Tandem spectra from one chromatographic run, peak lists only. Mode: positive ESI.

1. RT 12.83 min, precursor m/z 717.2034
717.2043 (100)
184.0729 (33)
223.0647 (5)
125.0010 (5)
119.0863 (5)
299.0631 (4)
226.0442 (4)
429.0894 (4)
714.5248 (4)
209.0736 (3)
149.0435 (3)
696.2126 (3)
273.2153 (3)
185.0698 (3)
535.9636 (3)
123.0767 (3)
355.0634 (3)
86.0954 (3)
265.1476 (2)
282.2834 (2)
413.2685 (2)
679.2344 (2)

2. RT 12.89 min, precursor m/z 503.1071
299.0620 (100)
301.0558 (34)
300.0654 (30)
281.0498 (28)
149.0449 (23)
282.0535 (21)
147.0664 (19)
167.0565 (18)
503.1109 (16)
239.0913 (14)
359.0261 (12)
415.0385 (12)
266.9983 (11)
344.9825 (10)
326.9652 (10)
416.0401 (9)
225.0415 (9)
345.9808 (9)
478.8622 (8)
360.0335 (7)
327.9659 (7)
248.9897 (6)

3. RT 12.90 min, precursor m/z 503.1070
299.0601 (100)
149.0444 (44)
300.0608 (44)
281.0525 (30)
301.0593 (29)
415.0477 (28)
503.1054 (25)
167.0528 (18)
344.9718 (16)
359.0311 (14)
239.0948 (13)
283.0281 (12)
147.0637 (11)
225.0513 (11)
282.0563 (11)
345.9775 (10)
360.0294 (10)
346.9774 (9)
418.9979 (9)
417.0306 (8)
501.3391 (8)
209.0138 (7)

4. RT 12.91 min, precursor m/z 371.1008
355.0702 (100)
285.0089 (66)
266.9993 (34)
91.0576 (20)
356.0655 (20)
299.0599 (17)
268.9774 (14)
357.0635 (12)
300.0616 (12)
250.9656 (11)
281.0491 (11)
371.1021 (11)
303.0213 (9)
286.0098 (9)
287.0070 (7)
268.0054 (7)
358.0698 (7)
283.0321 (7)
149.0452 (7)
265.0176 (6)
270.9691 (4)
147.0676 (3)

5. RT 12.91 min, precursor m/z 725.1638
299.0612 (100)
281.0525 (39)
503.1070 (39)
300.0611 (29)
359.0291 (28)
429.0875 (25)
504.1095 (23)
149.0456 (22)
239.0954 (19)
225.0424 (17)
147.0649 (17)
301.0624 (17)
167.0549 (16)
505.1115 (14)
355.0714 (10)
184.0739 (10)
415.0403 (10)
221.0854 (9)
344.9739 (9)
326.9666 (8)
431.0859 (8)
341.0179 (8)

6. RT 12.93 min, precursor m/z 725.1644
299.0638 (100)
184.0733 (65)
503.1085 (36)
281.0531 (34)
355.0719 (28)
359.0302 (24)
300.0629 (24)
167.0547 (22)
301.0565 (19)
504.1094 (19)
344.9755 (18)
495.2650 (17)
429.0882 (16)
225.0395 (15)
239.0939 (14)
663.4580 (14)
149.0450 (14)
147.0673 (14)
430.0889 (13)
415.0354 (12)
664.4678 (11)
267.0005 (10)

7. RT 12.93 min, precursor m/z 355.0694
355.0663 (100)
285.0114 (82)
267.0018 (25)
286.0048 (19)
268.9781 (17)
267.9961 (13)
250.9547 (11)
190.9010 (9)
109.0976 (9)
124.0881 (8)
253.1996 (8)
327.2252 (8)
287.0132 (8)
326.1606 (8)
184.0741 (8)
215.0192 (8)
115.9644 (7)
315.8156 (7)
137.1280 (6)
324.9357 (6)
91.0559 (5)
196.9908 (5)

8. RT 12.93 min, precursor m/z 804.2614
184.0734 (100)
299.0614 (21)
429.0933 (9)
503.1053 (9)
355.0691 (8)
359.0255 (7)
267.0017 (7)
281.0511 (7)
149.0448 (7)
125.0000 (6)
225.0415 (6)
239.0952 (6)
86.0963 (6)
146.9811 (6)
167.0551 (5)
147.0656 (5)
300.0644 (5)
504.1093 (4)
505.1112 (4)
221.0843 (4)
357.0698 (4)
185.0758 (4)

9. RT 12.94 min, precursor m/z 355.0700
355.0718 (100)
285.0062 (32)
267.0025 (13)
268.9765 (10)
269.9646 (6)
345.9974 (6)
230.1345 (5)
305.0175 (5)
141.9594 (5)
95.0869 (4)
105.0691 (4)
237.2300 (4)
227.0188 (4)
91.0567 (4)
117.0359 (4)
215.1644 (4)
330.1619 (4)
204.9730 (4)
319.2606 (4)
128.1168 (4)
287.0011 (4)
295.1590 (4)

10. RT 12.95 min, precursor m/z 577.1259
355.0713 (100)
299.0641 (33)
285.0087 (30)
167.0547 (25)
356.0692 (25)
357.0671 (22)
239.0943 (19)
267.0003 (17)
563.0779 (16)
300.0627 (14)
418.9906 (13)
415.0401 (12)
91.0580 (11)
400.9762 (11)
221.0820 (11)
575.3791 (11)
225.0427 (10)
268.9873 (10)
475.0114 (10)
489.0518 (9)
240.0955 (9)
533.1767 (9)

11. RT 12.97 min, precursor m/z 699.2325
355.0701 (100)
697.4097 (48)
356.0714 (45)
285.0092 (31)
371.1023 (31)
299.0613 (24)
266.9980 (23)
239.0942 (20)
357.0684 (18)
225.0414 (15)
445.1248 (14)
281.0506 (13)
223.0635 (13)
184.0721 (13)
372.1005 (12)
149.0433 (10)
221.0857 (10)
359.0271 (10)
300.0602 (10)
373.0932 (9)
268.9798 (9)
224.0641 (8)

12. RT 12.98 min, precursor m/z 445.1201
359.0284 (100)
429.0900 (71)
225.0428 (52)
223.0632 (43)
341.0205 (29)
147.0641 (22)
149.0444 (21)
360.0286 (20)
430.0880 (20)
207.0336 (18)
167.0580 (18)
361.0275 (17)
431.0912 (15)
443.2991 (13)
190.9999 (11)
91.0567 (9)
342.9947 (9)
362.0265 (9)
209.0125 (8)
325.9845 (8)
208.0329 (8)
299.0584 (8)

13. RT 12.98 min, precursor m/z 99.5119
97.0097 (100)
88.0052 (43)
78.9986 (13)
98.0029 (8)
93.0000 (5)
92.9500 (4)

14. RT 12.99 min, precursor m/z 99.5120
97.0107 (100)
88.0037 (99)
98.0042 (23)
89.0021 (19)
93.0002 (12)
89.9999 (7)
89.0856 (5)

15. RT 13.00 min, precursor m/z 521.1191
299.0623 (100)
223.0635 (81)
225.0425 (66)
207.0320 (36)
281.0510 (26)
300.0617 (22)
226.0423 (18)
301.0588 (18)
149.0435 (17)
224.0609 (14)
190.9993 (10)
265.0204 (9)
209.0119 (9)
282.0518 (8)
283.0292 (8)
344.9757 (8)
251.0943 (7)
227.0208 (7)
248.9877 (7)
297.0847 (6)
346.9722 (6)
227.0441 (6)

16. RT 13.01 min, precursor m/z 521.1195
299.0619 (100)
223.0637 (97)
225.0428 (90)
281.0497 (28)
300.0627 (25)
224.0645 (24)
207.0322 (24)
226.0428 (17)
227.0388 (14)
301.0608 (12)
297.0820 (12)
209.0125 (11)
149.0434 (11)
344.9755 (11)
283.0288 (9)
167.0530 (9)
265.0198 (8)
282.0505 (8)
190.9996 (8)
266.9984 (7)
208.0315 (7)
503.1030 (6)

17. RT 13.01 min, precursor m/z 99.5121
97.0099 (100)
88.0028 (47)
78.9989 (21)
98.0074 (8)

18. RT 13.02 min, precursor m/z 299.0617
299.0609 (100)
282.0510 (33)
281.0530 (30)
234.9104 (12)
258.0395 (11)
267.3129 (11)
283.0241 (10)
194.9792 (10)
265.0226 (10)
197.1208 (10)
297.1776 (9)
149.1289 (9)
208.8813 (9)
215.8848 (9)
227.1375 (9)
235.9003 (9)
242.1021 (9)
249.9916 (9)
255.2243 (9)
223.1418 (8)
266.9658 (8)
279.2285 (8)

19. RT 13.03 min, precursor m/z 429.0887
429.0909 (100)
359.0294 (84)
415.0393 (51)
167.0547 (44)
149.0431 (33)
427.3125 (33)
341.0179 (30)
416.0210 (25)
147.0662 (23)
178.9962 (22)
361.0293 (19)
299.0636 (18)
179.0994 (17)
360.0165 (17)
387.1608 (14)
182.9975 (14)
263.2539 (14)
237.1066 (13)
364.8276 (13)
408.7450 (13)
223.0726 (13)
427.3899 (13)

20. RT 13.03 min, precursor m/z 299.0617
299.0616 (100)
281.0506 (32)
283.0319 (29)
267.0020 (18)
207.0330 (12)
226.0430 (10)
284.0240 (9)
265.0182 (8)
282.0498 (8)
264.7947 (8)
256.2682 (8)
285.0001 (7)
251.2552 (6)
233.9063 (6)
229.0047 (6)
267.0612 (6)
96.0826 (6)
138.9817 (6)
192.9816 (5)
210.9878 (5)
151.0732 (5)
270.0081 (5)

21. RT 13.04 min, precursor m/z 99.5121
97.0092 (100)
98.0070 (75)
88.0044 (37)
93.0034 (8)
89.0578 (8)
89.0012 (6)
78.9987 (6)

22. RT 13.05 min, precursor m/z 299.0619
299.0654 (100)
266.9959 (41)
281.0481 (39)
265.0163 (30)
283.0380 (24)
225.0385 (16)
123.0795 (15)
95.0887 (15)
227.0322 (14)
267.9995 (11)
181.0863 (10)
159.0039 (10)
248.9873 (10)
250.9827 (9)
297.1727 (9)
209.0143 (8)
282.0508 (8)
131.0675 (8)
225.1363 (8)
228.9999 (8)
185.8782 (8)
266.0103 (8)

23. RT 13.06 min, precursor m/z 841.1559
184.0728 (100)
841.1536 (55)
838.6409 (17)
185.0783 (15)
837.6260 (14)
299.0616 (10)
429.0835 (9)
149.0441 (7)
431.0839 (6)
300.0678 (6)
146.9795 (6)
839.6329 (6)
836.6022 (5)
362.0378 (5)
186.0728 (5)
357.0631 (5)
415.0378 (5)
839.2476 (4)
579.1306 (4)
447.1157 (4)
838.5132 (4)
839.1841 (4)

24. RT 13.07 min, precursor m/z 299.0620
299.0631 (100)
281.0526 (27)
282.0523 (11)
225.0394 (9)
239.1275 (9)
190.9986 (9)
223.0294 (9)
138.1005 (9)
249.9897 (8)
213.1507 (7)
266.0273 (7)
141.0503 (6)
244.2121 (6)
195.0155 (6)
233.9009 (6)
280.2305 (6)
121.1000 (6)
196.9814 (6)
238.0509 (6)
256.2613 (6)
207.0291 (5)
212.9849 (5)

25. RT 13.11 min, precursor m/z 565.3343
565.3334 (100)
310.3078 (16)
282.2785 (12)
281.0528 (7)
311.3173 (5)
563.4952 (5)
460.9587 (5)
123.0486 (4)
281.2958 (4)
139.0738 (3)
563.3828 (3)
227.0947 (3)
239.0864 (3)
493.2486 (3)
163.0746 (3)
190.1026 (3)
549.0137 (3)
228.0278 (3)
327.3283 (3)
179.0722 (3)
285.0085 (3)
407.1986 (3)

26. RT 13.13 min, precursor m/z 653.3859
653.3875 (100)
355.0692 (14)
167.0548 (12)
415.0413 (11)
239.0994 (9)
149.0424 (8)
400.9811 (7)
299.0593 (6)
157.0876 (6)
359.0354 (6)
429.0784 (6)
326.9687 (6)
417.0334 (5)
209.0124 (5)
147.0654 (5)
357.0632 (5)
637.0723 (5)
223.0621 (4)
563.1008 (4)
151.0437 (4)
419.9851 (4)
219.1345 (4)

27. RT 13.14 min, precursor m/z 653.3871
653.3862 (100)
355.0709 (14)
299.0605 (10)
359.0249 (10)
301.0627 (8)
285.0125 (8)
549.0251 (7)
239.0951 (7)
356.0702 (7)
167.0576 (6)
415.0342 (6)
344.9722 (6)
221.0889 (5)
460.9475 (5)
227.0381 (4)
147.0616 (4)
267.9976 (4)
418.9854 (4)
161.0948 (4)
650.3528 (4)
281.0483 (3)
474.9961 (3)

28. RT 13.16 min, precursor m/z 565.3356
565.3307 (100)
281.2921 (8)
282.2934 (6)
283.2832 (5)
310.3178 (5)
282.2792 (5)
153.0813 (5)
97.0640 (4)
139.0361 (4)
198.2259 (4)
315.1380 (4)
232.2016 (4)
328.3454 (4)
352.7105 (4)
311.3102 (4)
280.9395 (4)
504.4511 (4)
122.0680 (4)
493.2552 (4)
507.2439 (4)
349.2752 (3)
503.0888 (3)

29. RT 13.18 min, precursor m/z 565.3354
565.3340 (100)
310.3108 (11)
311.3184 (5)
282.2811 (5)
299.2997 (4)
563.3133 (4)
283.2847 (3)
141.0482 (3)
141.0687 (3)
292.2076 (3)
299.1620 (3)
366.0495 (2)
491.4567 (2)
563.2202 (2)
184.0752 (2)
279.2735 (2)
379.6721 (2)
214.1161 (2)
508.0406 (2)
223.0872 (2)
256.9962 (2)
197.0842 (2)

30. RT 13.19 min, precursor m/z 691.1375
691.1376 (100)
225.0419 (7)
223.0626 (7)
373.0962 (6)
299.0625 (5)
300.0636 (5)
357.0671 (4)
301.0603 (4)
688.1805 (4)
227.0397 (3)
281.0486 (3)
355.0687 (3)
297.0861 (3)
356.0652 (3)
207.0316 (3)
371.0995 (3)
372.1034 (3)
285.0101 (2)
689.1848 (2)
224.0641 (2)
208.0311 (2)
266.9978 (2)

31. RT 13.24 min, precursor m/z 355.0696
355.0721 (100)
285.0094 (30)
266.9981 (22)
286.0082 (12)
268.9811 (11)
287.0072 (7)
278.9725 (7)
91.0568 (6)
184.0746 (6)
304.9878 (6)
124.0521 (5)
303.0312 (5)
269.0168 (5)
99.1136 (4)
233.0976 (4)
243.1255 (4)
304.0118 (4)
121.0982 (4)
92.0575 (4)
272.9716 (4)
86.0743 (4)
88.0451 (4)

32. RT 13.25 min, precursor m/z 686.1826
299.0616 (100)
355.0700 (91)
225.0423 (84)
223.0641 (72)
371.1023 (72)
281.0501 (46)
297.0838 (39)
285.0098 (37)
356.0727 (29)
429.0868 (24)
207.0325 (23)
372.1045 (22)
266.9995 (21)
300.0626 (20)
373.0954 (17)
226.0432 (16)
686.1834 (16)
359.0274 (16)
224.0651 (15)
265.0179 (15)
282.0529 (13)
357.0670 (13)

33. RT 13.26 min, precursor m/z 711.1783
711.1800 (100)
359.0276 (64)
239.0947 (41)
429.0889 (40)
149.0445 (33)
341.0164 (33)
355.0702 (30)
225.0416 (28)
299.0631 (27)
285.0100 (21)
221.0819 (20)
207.0331 (20)
430.0914 (19)
281.0528 (18)
147.0657 (17)
167.0563 (17)
360.0280 (15)
267.0001 (15)
361.0270 (14)
419.9966 (13)
300.0621 (13)
418.9925 (12)

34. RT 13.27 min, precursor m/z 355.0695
355.0693 (100)
285.0087 (44)
267.0001 (24)
268.9758 (16)
91.0602 (11)
270.9758 (10)
286.0092 (9)
287.0012 (9)
222.9390 (7)
269.9801 (7)
250.9633 (7)
256.9593 (4)
97.0639 (4)
124.0820 (4)
353.1966 (4)
195.0631 (4)
278.2580 (3)
75.0273 (3)
196.9072 (3)
197.0854 (3)
247.0088 (3)
255.0517 (3)

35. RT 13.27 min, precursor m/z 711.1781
711.1773 (100)
359.0275 (50)
355.0694 (44)
225.0392 (38)
429.0913 (36)
299.0626 (36)
239.0952 (25)
149.0433 (18)
285.0099 (18)
430.0854 (18)
341.0178 (17)
266.9959 (17)
147.0662 (16)
167.0565 (15)
360.0328 (14)
281.0508 (14)
265.0897 (13)
207.0346 (13)
400.9891 (13)
324.9824 (11)
221.0816 (11)
240.0939 (10)

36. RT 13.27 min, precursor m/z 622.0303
622.0287 (100)
540.0141 (12)
229.9182 (11)
228.9115 (10)
619.4136 (10)
267.9402 (6)
331.9612 (5)
393.9703 (5)
391.1669 (5)
613.5135 (5)
326.9687 (4)
355.0683 (4)
149.1091 (4)
207.0499 (4)
229.1074 (4)
271.9236 (4)
192.8587 (4)
169.0845 (4)
184.1658 (4)
292.9225 (4)
131.0875 (4)
177.0763 (4)

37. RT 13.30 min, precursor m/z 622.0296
622.0299 (100)
247.9324 (24)
540.0134 (17)
245.9324 (13)
558.0259 (12)
243.9377 (11)
619.3983 (11)
331.9528 (9)
337.1238 (9)
620.3955 (8)
476.0014 (8)
190.9010 (8)
299.0594 (8)
412.2165 (7)
252.9294 (7)
228.9088 (6)
619.4303 (6)
316.0383 (6)
516.9639 (6)
275.1225 (6)
309.9474 (6)
290.0044 (5)

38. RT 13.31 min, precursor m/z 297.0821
207.0298 (100)
295.1541 (79)
193.1258 (78)
254.0698 (71)
265.0325 (70)
279.2276 (68)
205.1618 (65)
178.9989 (63)
295.1211 (62)
267.9981 (57)
295.0867 (56)
111.0779 (54)
79.0523 (52)
179.0621 (52)
267.8216 (52)
198.0901 (49)
249.0020 (49)
256.9156 (49)
148.0923 (48)
251.9260 (48)
249.9689 (44)
112.0469 (43)

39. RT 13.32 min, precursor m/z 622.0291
622.0338 (100)
540.0069 (12)
558.0283 (10)
291.9363 (9)
311.9454 (6)
150.0516 (6)
393.9666 (6)
269.9348 (6)
167.0555 (6)
229.9170 (6)
619.4130 (5)
455.9738 (5)
415.9790 (5)
620.3610 (5)
251.9901 (5)
569.2542 (4)
212.9348 (4)
287.9455 (4)
419.1979 (4)
478.0060 (4)
184.9653 (4)
182.9568 (4)

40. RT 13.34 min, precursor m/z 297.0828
189.0033 (100)
283.0282 (96)
205.0134 (82)
295.1598 (72)
239.0830 (63)
237.1875 (62)
284.3436 (61)
111.0865 (59)
204.9670 (59)
210.1478 (58)
239.1249 (54)
134.9586 (52)
279.1967 (51)
115.9746 (49)
233.8973 (49)
249.9158 (48)
80.9478 (46)
267.0020 (46)
295.2181 (46)
179.0679 (45)
207.0327 (45)
255.8216 (42)

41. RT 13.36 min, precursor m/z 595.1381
299.0619 (100)
355.0702 (54)
297.0828 (45)
356.0697 (39)
281.0478 (34)
225.0417 (32)
223.0635 (30)
300.0620 (24)
285.0122 (19)
301.0609 (18)
310.3144 (17)
282.0522 (14)
357.0706 (13)
207.0341 (12)
265.0193 (12)
298.0828 (11)
149.0452 (10)
283.0300 (9)
209.0327 (8)
373.0849 (8)
226.0484 (7)
248.9878 (7)

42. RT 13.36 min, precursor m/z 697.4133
697.4138 (100)
299.0670 (20)
503.1126 (11)
344.9810 (8)
431.0897 (8)
694.1365 (7)
504.1057 (6)
159.1142 (6)
300.0704 (6)
359.0352 (6)
266.9995 (6)
184.0737 (6)
224.0629 (5)
285.0133 (5)
149.0438 (5)
251.0985 (5)
695.1690 (5)
257.1364 (5)
394.4087 (4)
80.0558 (4)
81.0340 (4)
695.2297 (4)

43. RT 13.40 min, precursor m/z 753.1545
184.0735 (100)
753.1516 (30)
124.9989 (12)
86.0960 (4)
751.1013 (4)
299.0677 (3)
149.0462 (2)
239.0977 (2)
301.0570 (2)
355.0744 (2)
225.0448 (2)
267.9965 (2)
750.2205 (2)
224.0705 (2)
283.0370 (2)
359.0245 (2)
185.0783 (2)
265.0191 (2)
221.0884 (1)
361.0226 (1)
91.0582 (1)
400.9811 (1)

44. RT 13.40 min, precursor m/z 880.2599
355.0690 (100)
371.1012 (69)
299.0640 (63)
285.0097 (60)
445.1210 (38)
372.1028 (37)
359.0269 (32)
429.0882 (30)
356.0678 (26)
223.0641 (25)
357.0683 (23)
149.0469 (22)
266.9986 (21)
225.0433 (21)
281.0522 (20)
207.0349 (17)
167.0552 (16)
446.1229 (16)
283.9969 (16)
184.0731 (15)
239.0954 (15)
431.0839 (14)

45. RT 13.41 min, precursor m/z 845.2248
355.0698 (100)
251.0953 (63)
299.0617 (48)
843.1532 (43)
842.1577 (40)
356.0714 (32)
841.1487 (30)
357.0680 (26)
225.0418 (26)
285.0103 (20)
239.0964 (20)
281.0482 (19)
429.0851 (18)
503.1094 (18)
808.0045 (17)
149.0452 (16)
359.0291 (16)
223.0641 (15)
266.9979 (15)
221.0849 (13)
252.0969 (13)
167.0548 (11)

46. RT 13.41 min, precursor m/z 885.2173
885.2153 (100)
355.0687 (35)
285.0081 (21)
356.0691 (19)
281.0512 (14)
373.0974 (13)
283.9977 (13)
299.0609 (12)
359.0303 (11)
371.0980 (10)
430.0882 (10)
149.0461 (8)
225.0551 (7)
266.9975 (7)
300.0600 (7)
882.5076 (7)
223.0640 (7)
361.0293 (7)
446.1206 (6)
881.4907 (6)
882.2480 (6)
287.0013 (6)

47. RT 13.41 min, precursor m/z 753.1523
184.0730 (100)
753.1505 (42)
124.9996 (10)
355.0701 (3)
356.0672 (3)
239.0925 (2)
86.0942 (2)
185.0737 (2)
299.0625 (2)
357.0635 (2)
207.0344 (2)
300.0585 (2)
223.0673 (2)
266.9989 (2)
344.9803 (2)
361.2757 (2)
751.1064 (2)
372.1078 (1)
326.9610 (1)
358.0552 (1)
224.0681 (1)
166.0622 (1)

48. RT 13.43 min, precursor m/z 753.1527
184.0727 (100)
753.1512 (60)
124.9989 (6)
361.2704 (3)
166.0606 (3)
355.0772 (2)
371.1033 (2)
86.0980 (2)
149.0462 (2)
299.0606 (2)
285.0059 (2)
185.0731 (2)
184.0205 (2)
223.0639 (1)
281.0472 (1)
639.0820 (1)
357.0643 (1)
417.0288 (1)
431.0772 (1)
167.0573 (1)
207.0376 (1)
208.0313 (1)

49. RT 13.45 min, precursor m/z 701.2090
701.2066 (100)
697.4126 (23)
698.4152 (15)
184.0755 (10)
505.1123 (9)
251.0945 (8)
299.0650 (7)
699.4290 (5)
224.0652 (5)
149.0429 (5)
207.0332 (4)
167.0552 (4)
300.0626 (4)
355.0681 (4)
281.0517 (4)
429.0872 (4)
676.0408 (3)
228.0336 (3)
301.0555 (3)
507.1259 (3)
195.0871 (3)
282.2899 (3)

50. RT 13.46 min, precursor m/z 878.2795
355.0697 (100)
299.0619 (62)
239.0948 (44)
356.0717 (38)
281.0504 (28)
285.0098 (27)
149.0454 (26)
225.0424 (23)
357.0686 (21)
221.0844 (19)
167.0548 (17)
429.0923 (17)
300.0625 (15)
415.0397 (15)
359.0316 (14)
267.0003 (13)
430.0854 (13)
207.0321 (13)
875.2497 (12)
503.1019 (12)
504.1060 (10)
341.0210 (10)

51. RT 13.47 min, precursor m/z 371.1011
355.0705 (100)
285.0126 (60)
266.9963 (39)
356.0743 (23)
91.0564 (20)
267.9998 (19)
281.0485 (18)
299.0607 (18)
357.0661 (16)
268.9830 (15)
283.0317 (10)
248.9882 (10)
371.1010 (9)
250.9640 (9)
282.0559 (9)
286.0058 (9)
300.0347 (8)
149.0490 (7)
270.9808 (6)
304.0268 (6)
169.0365 (6)
287.0025 (5)

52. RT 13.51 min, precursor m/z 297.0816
283.0309 (100)
281.0511 (96)
265.0212 (72)
266.9994 (69)
282.0535 (36)
225.0418 (32)
248.9877 (25)
207.0313 (25)
190.9987 (24)
266.0231 (21)
284.0391 (19)
297.0843 (10)
227.0332 (10)
121.0997 (9)
128.0689 (9)
176.8391 (8)
285.0282 (8)
268.0088 (8)
205.0171 (7)
212.0246 (7)
229.9924 (7)
192.9762 (7)

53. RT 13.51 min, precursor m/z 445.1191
359.0270 (100)
225.0426 (78)
223.0624 (76)
429.0887 (70)
360.0272 (30)
207.0334 (21)
149.0454 (21)
226.0416 (20)
361.0279 (20)
167.0571 (18)
430.0923 (14)
341.0179 (13)
431.0854 (13)
224.0657 (12)
91.0573 (11)
209.0109 (10)
147.0658 (9)
208.0304 (9)
445.1175 (9)
191.0015 (8)
324.9839 (7)
227.0303 (6)

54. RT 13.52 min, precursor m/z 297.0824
281.0516 (100)
283.0309 (83)
266.9948 (43)
265.0214 (39)
248.9851 (20)
225.0419 (17)
229.0019 (16)
282.0595 (14)
227.0244 (13)
249.9895 (13)
284.0272 (11)
127.0153 (11)
190.9996 (10)
285.0262 (10)
223.0286 (10)
207.0288 (10)
206.0173 (9)
91.0572 (8)
189.0871 (8)
233.0285 (7)
280.9276 (7)
117.9586 (7)

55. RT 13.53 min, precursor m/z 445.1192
359.0311 (100)
225.0432 (77)
223.0648 (73)
429.0879 (58)
360.0328 (31)
207.0322 (27)
149.0459 (24)
167.0538 (19)
430.0898 (17)
361.0306 (14)
226.0424 (14)
431.0933 (13)
224.0665 (12)
91.0569 (10)
324.9872 (10)
147.0659 (9)
227.0231 (9)
342.0238 (9)
355.0774 (8)
191.0030 (8)
343.0096 (7)
299.0652 (7)

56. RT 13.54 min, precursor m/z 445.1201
359.0303 (100)
223.0638 (80)
225.0438 (76)
429.0848 (71)
360.0309 (31)
430.0952 (31)
207.0332 (31)
341.0193 (30)
147.0643 (29)
167.0547 (24)
324.9872 (21)
342.9995 (21)
91.0579 (21)
361.0276 (20)
226.0445 (20)
443.2986 (19)
149.0465 (17)
224.0654 (16)
208.0320 (14)
299.0671 (13)
431.0925 (12)
209.0100 (12)

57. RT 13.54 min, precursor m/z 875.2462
355.0699 (100)
299.0619 (70)
239.0941 (31)
359.0286 (29)
429.0938 (23)
225.0416 (22)
281.0526 (21)
149.0441 (21)
356.0721 (19)
266.9969 (17)
167.0556 (17)
430.0894 (16)
285.0114 (14)
357.0702 (13)
240.0945 (12)
344.9765 (12)
341.0186 (12)
221.0842 (11)
415.0406 (11)
503.1170 (10)
300.0622 (10)
207.0328 (10)

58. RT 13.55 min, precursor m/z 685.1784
685.1774 (100)
359.0287 (4)
299.0614 (4)
355.0746 (4)
223.0636 (4)
371.1002 (3)
429.0792 (3)
285.0054 (3)
430.0849 (3)
281.0510 (3)
301.0595 (2)
300.0630 (2)
416.0364 (2)
505.1088 (2)
356.0750 (2)
282.0510 (2)
446.1151 (2)
682.2333 (2)
372.1010 (2)
167.0534 (2)
324.9945 (2)
324.8434 (2)

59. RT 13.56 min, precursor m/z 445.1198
359.0272 (100)
429.0896 (67)
225.0443 (45)
360.0289 (41)
223.0659 (27)
167.0554 (24)
430.0878 (24)
361.0237 (16)
431.0872 (13)
149.0438 (12)
324.9847 (12)
91.0575 (11)
341.0173 (11)
445.1154 (11)
191.0011 (9)
226.0399 (9)
207.0340 (8)
443.2939 (7)
147.0692 (6)
342.0167 (5)
169.0850 (4)
265.1089 (4)

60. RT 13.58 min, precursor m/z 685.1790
685.1786 (100)
371.1046 (6)
355.0708 (6)
429.0909 (5)
225.0441 (5)
223.0650 (4)
167.0561 (4)
285.0100 (3)
207.0314 (3)
430.0908 (3)
445.1202 (3)
299.0625 (3)
149.0462 (3)
372.1017 (3)
267.0010 (2)
281.0531 (2)
226.0455 (2)
373.0925 (2)
359.0301 (2)
239.0966 (2)
301.0650 (2)
300.0696 (2)

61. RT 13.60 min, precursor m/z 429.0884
429.0902 (100)
359.0252 (39)
324.9895 (35)
167.0534 (30)
344.9737 (30)
427.2980 (26)
227.0269 (21)
165.0995 (18)
360.0378 (17)
415.0281 (16)
225.0430 (15)
226.0470 (14)
361.0317 (13)
154.9691 (13)
237.9844 (13)
151.0723 (13)
80.0227 (13)
267.1171 (12)
348.2740 (12)
109.0576 (11)
177.0177 (11)
181.0879 (11)

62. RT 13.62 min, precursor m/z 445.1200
359.0306 (100)
429.0891 (62)
360.0292 (27)
149.0452 (27)
225.0421 (24)
167.0560 (23)
341.0177 (19)
430.0918 (19)
324.9850 (17)
361.0234 (16)
91.0572 (14)
223.0646 (10)
342.9955 (8)
431.0817 (7)
342.0157 (7)
325.9840 (6)
147.0656 (6)
227.0418 (5)
285.0127 (4)
362.0238 (4)
326.9902 (4)
443.3052 (4)

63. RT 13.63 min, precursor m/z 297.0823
281.0488 (100)
265.0186 (74)
266.9994 (58)
283.0314 (56)
225.0433 (45)
229.0004 (32)
282.0542 (32)
250.9842 (29)
295.1505 (28)
209.0092 (25)
248.9858 (22)
205.0226 (13)
113.0608 (13)
281.2511 (12)
279.2360 (11)
173.1342 (11)
266.9562 (10)
243.1595 (10)
195.1357 (10)
227.0140 (10)
207.0339 (9)
143.8652 (9)

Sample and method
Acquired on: maXis 4G
Study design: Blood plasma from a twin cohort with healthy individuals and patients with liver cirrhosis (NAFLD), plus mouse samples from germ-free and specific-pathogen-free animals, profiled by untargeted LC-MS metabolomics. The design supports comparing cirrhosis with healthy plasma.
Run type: blank
Dataset: Nobel twin study blood plasma
MassIVE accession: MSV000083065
